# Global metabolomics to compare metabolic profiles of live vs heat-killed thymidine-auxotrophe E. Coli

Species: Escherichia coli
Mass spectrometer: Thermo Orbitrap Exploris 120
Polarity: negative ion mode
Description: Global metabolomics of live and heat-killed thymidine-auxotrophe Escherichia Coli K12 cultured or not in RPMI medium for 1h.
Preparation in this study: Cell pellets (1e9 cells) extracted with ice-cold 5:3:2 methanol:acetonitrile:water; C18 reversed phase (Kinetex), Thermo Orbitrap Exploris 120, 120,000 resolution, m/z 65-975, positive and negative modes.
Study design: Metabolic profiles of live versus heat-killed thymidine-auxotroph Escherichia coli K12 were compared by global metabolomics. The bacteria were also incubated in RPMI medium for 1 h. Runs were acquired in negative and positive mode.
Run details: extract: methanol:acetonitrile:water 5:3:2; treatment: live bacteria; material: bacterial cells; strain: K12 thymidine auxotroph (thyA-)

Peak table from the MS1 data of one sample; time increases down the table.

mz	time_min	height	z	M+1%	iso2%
367.199	2.14	1.1e5	-	-	-
277.185	2.14	1.9e5	-	-	-
756.555	2.14	1.8e5	-	-	-
129.056	2.14	1.3e5	-	-	-
369.267	2.14	1.3e5	-	-	-
167.837	2.14	1.2e5	-	-	-
689.582	2.15	3.0e5	-	-	-
101.024	2.15	1.6e5	-	-	-
128.010	2.15	1.5e5	-	-	-
112.015	2.15	1.5e5	-	-	-
501.220	2.15	2.3e5	-	-	-
253.145	2.15	2.2e5	-	-	-
435.278	2.15	2.0e5	-	-	-
605.479	2.15	1.4e5	-	-	-
412.171	2.16	7.1e5	-	-	-
339.236	2.16	4.5e5	-	-	-
357.247	2.16	4.2e5	-	-	-
378.301	2.16	2.4e5	-	-	-
665.316	2.16	2.2e5	-	-	-
138.890	2.16	1.7e5	-	-	-
586.532	2.16	1.4e5	-	-	-
237.099	2.16	1.3e5	-	-	-
428.874	2.16	6.9e5	-	-	-
225.150	2.16	5.3e5	-	-	-
432.868	2.16	4.0e5	-	-	-
426.876	2.16	4.0e5	-	-	-
474.879	2.16	2.7e5	-	-	-
318.905	2.16	2.5e5	-	-	-
468.845	2.16	2.4e5	-	-	-
464.851	2.16	2.2e5	-	-	-
665.449	2.16	2.1e5	-	-	-
316.908	2.16	2.1e5	-	-	-
476.876	2.16	2.1e5	-	-	-
431.241	2.16	1.8e5	-	-	-
525.311	2.16	1.7e5	-	-	-
412.237	2.16	1.7e5	-	-	-
222.125	2.16	1.6e5	-	-	-
443.196	2.17	7.0e5	1	23	-
387.294	2.17	4.0e5	-	-	-
127.040	2.17	3.0e5	-	-	-
472.882	2.17	2.3e5	-	-	-
731.569	2.17	2.3e5	-	-	-
531.248	2.17	2.2e5	-	-	-
603.179	2.17	1.8e5	-	-	-
737.626	2.17	1.7e5	-	-	-
147.019	2.17	1.6e5	-	-	-
293.176	2.17	1.1e5	-	-	-
403.252	2.17	4.7e5	-	-	-
375.281	2.17	4.3e5	-	-	-
375.257	2.17	4.0e5	-	-	-
390.276	2.17	2.8e5	-	-	-
183.139	2.17	2.7e5	-	-	-
373.278	2.17	2.6e5	-	-	-
495.300	2.17	2.1e5	-	-	-
421.156	2.17	2.1e5	-	-	-
669.298	2.17	2.0e5	-	-	-
393.223	2.17	1.5e5	-	-	-
510.263	2.17	1.5e5	-	-	-
160.936	2.17	1.2e5	-	-	-
369.268	2.17	1.1e5	-	-	-
761.470	2.17	1.1e5	-	-	-
417.268	2.18	5.2e5	-	-	-
363.185	2.18	4.4e5	-	-	-
377.273	2.18	3.5e5	-	-	-
522.390	2.18	2.6e5	-	-	-
390.295	2.18	2.2e5	-	-	-
439.183	2.18	2.1e5	-	-	-
377.086	2.18	2.1e5	-	-	-
402.142	2.18	1.7e5	-	-	-
413.175	2.18	1.5e5	-	-	-
380.248	2.18	1.3e5	-	-	-
755.425	2.18	1.1e5	-	-	-
91.022	2.18	4.6e5	-	-	-
314.078	2.18	4.6e5	-	-	-
297.047	2.18	3.5e5	-	-	-
299.044	2.18	1.7e5	-	-	-
703.598	2.19	5.0e5	-	-	-
118.927	2.19	2.5e5	-	-	-
509.349	2.19	1.7e5	-	-	-
565.246	2.19	1.2e5	-	-	-
612.404	2.19	5.8e5	-	-	-
281.249	2.19	2.7e5	-	-	-
587.239	2.19	1.3e5	-	-	-
527.199	2.19	1.3e5	-	-	-
392.318	2.19	6.5e5	-	-	-
427.182	2.19	5.8e5	-	-	-
313.181	2.19	4.4e5	-	-	-
645.532	2.19	4.3e5	-	-	-
642.575	2.19	3.5e5	-	-	-
227.202	2.19	3.3e5	-	-	-
93.824	2.19	3.3e5	-	-	-
579.412	2.19	2.8e5	-	-	-
663.488	2.19	2.7e5	-	-	-
611.037	2.19	2.6e5	-	-	-
147.959	2.19	2.3e5	-	-	-
434.169	2.19	2.2e5	-	-	-
404.328	2.19	1.8e5	-	-	-
125.899	2.19	1.7e5	-	-	-
359.263	2.19	1.4e5	-	-	-
509.261	2.20	6.1e5	-	-	-
597.368	2.20	5.6e5	-	-	-
405.286	2.20	4.0e5	-	-	-
489.147	2.20	3.0e5	-	-	-
284.268	2.20	2.8e5	-	-	-
406.307	2.20	2.7e5	-	-	-
241.217	2.20	2.5e5	-	-	-
348.203	2.20	2.4e5	-	-	-
339.254	2.20	2.3e5	-	-	-
593.390	2.20	1.9e5	-	-	-
443.178	2.20	1.8e5	-	-	-
612.331	2.20	1.5e5	-	-	-
618.485	2.20	6.6e5	-	-	-
161.022	2.20	2.9e5	-	-	-
160.038	2.20	2.2e5	-	-	-
619.479	2.20	2.0e5	-	-	-
87.801	2.20	1.2e5	-	-	-
653.358	2.21	6.7e5	-	-	-
464.278	2.21	6.2e5	-	-	-
408.269	2.21	6.1e5	-	-	-
525.310	2.21	3.3e5	-	-	-
613.560	2.21	3.3e5	-	-	-
549.383	2.21	2.5e5	-	-	-
421.299	2.21	2.5e5	-	-	-
211.127	2.21	1.8e5	-	-	-
655.358	2.21	1.8e5	-	-	-
753.647	2.21	1.7e5	-	-	-
427.201	2.21	1.6e5	-	-	-
116.930	2.21	1.3e5	-	-	-
527.253	2.21	6.5e5	-	-	-
331.284	2.21	4.9e5	-	-	-
779.590	2.21	4.8e5	-	-	-
780.592	2.21	4.5e5	-	-	-
689.584	2.21	4.5e5	-	-	-
93.824	2.21	3.1e5	-	-	-
515.235	2.21	2.4e5	-	-	-
295.228	2.21	2.4e5	-	-	-
93.001	2.21	2.3e5	-	-	-
97.579	2.21	2.0e5	-	-	-
91.305	2.21	1.5e5	-	-	-
213.186	2.21	1.3e5	-	-	-
343.267	2.22	6.5e5	-	-	-
423.145	2.22	4.1e5	-	-	-
439.256	2.22	2.7e5	-	-	-
503.163	2.22	2.1e5	-	-	-
586.531	2.22	2.1e5	-	-	-
412.172	2.22	5.9e5	-	-	-
381.195	2.22	5.4e5	-	-	-
475.381	2.22	2.0e5	-	-	-
429.162	2.22	1.6e5	-	-	-
380.248	2.22	1.2e5	-	-	-
403.325	2.23	7.1e5	-	-	-
690.578	2.23	2.7e5	-	-	-
372.294	2.23	2.5e5	-	-	-
427.190	2.23	2.0e5	-	-	-
751.640	2.23	1.8e5	-	-	-
569.282	2.23	1.6e5	-	-	-
469.293	2.23	6.7e5	-	-	-
375.309	2.23	5.8e5	-	-	-
654.360	2.23	3.3e5	-	-	-
93.824	2.23	3.0e5	-	-	-
781.593	2.23	1.9e5	-	-	-
307.201	2.23	5.8e5	-	-	-
547.422	2.23	5.3e5	-	-	-
404.292	2.23	4.5e5	-	-	-
409.262	2.23	2.9e5	-	-	-
598.371	2.23	2.4e5	-	-	-
130.957	2.23	2.4e5	-	-	-
390.294	2.23	2.4e5	-	-	-
101.024	2.23	2.3e5	-	-	-
125.900	2.23	1.9e5	-	-	-
536.406	2.24	5.4e5	-	-	-
519.240	2.24	2.4e5	-	-	-
397.236	2.24	2.2e5	-	-	-
348.203	2.24	1.6e5	-	-	-
91.316	2.24	1.5e5	-	-	-
594.376	2.24	6.5e5	-	-	-
308.198	2.24	3.3e5	-	-	-
345.283	2.24	3.2e5	-	-	-
593.259	2.24	2.0e5	-	-	-
76.398	2.24	1.4e5	-	-	-
103.040	2.24	1.4e5	-	-	-
137.892	2.25	5.7e5	-	-	-
389.335	2.25	3.6e5	-	-	-
121.016	2.25	2.7e5	-	-	-
480.119	2.25	2.2e5	-	-	-
421.157	2.25	2.1e5	-	-	-
614.563	2.25	1.4e5	-	-	-
611.384	2.25	7.1e5	1	54	-
197.155	2.25	5.6e5	-	-	-
641.573	2.25	5.3e5	-	-	-
455.268	2.25	4.8e5	-	-	-
481.115	2.25	4.7e5	-	-	-
705.572	2.25	2.9e5	-	-	-
821.546	2.25	2.8e5	1	82	-
281.249	2.25	2.4e5	-	-	-
458.260	2.25	2.0e5	-	-	-
351.230	2.25	1.8e5	-	-	-
667.315	2.25	1.6e5	-	-	-
429.214	2.26	4.4e5	-	-	-
393.312	2.26	4.3e5	-	-	-
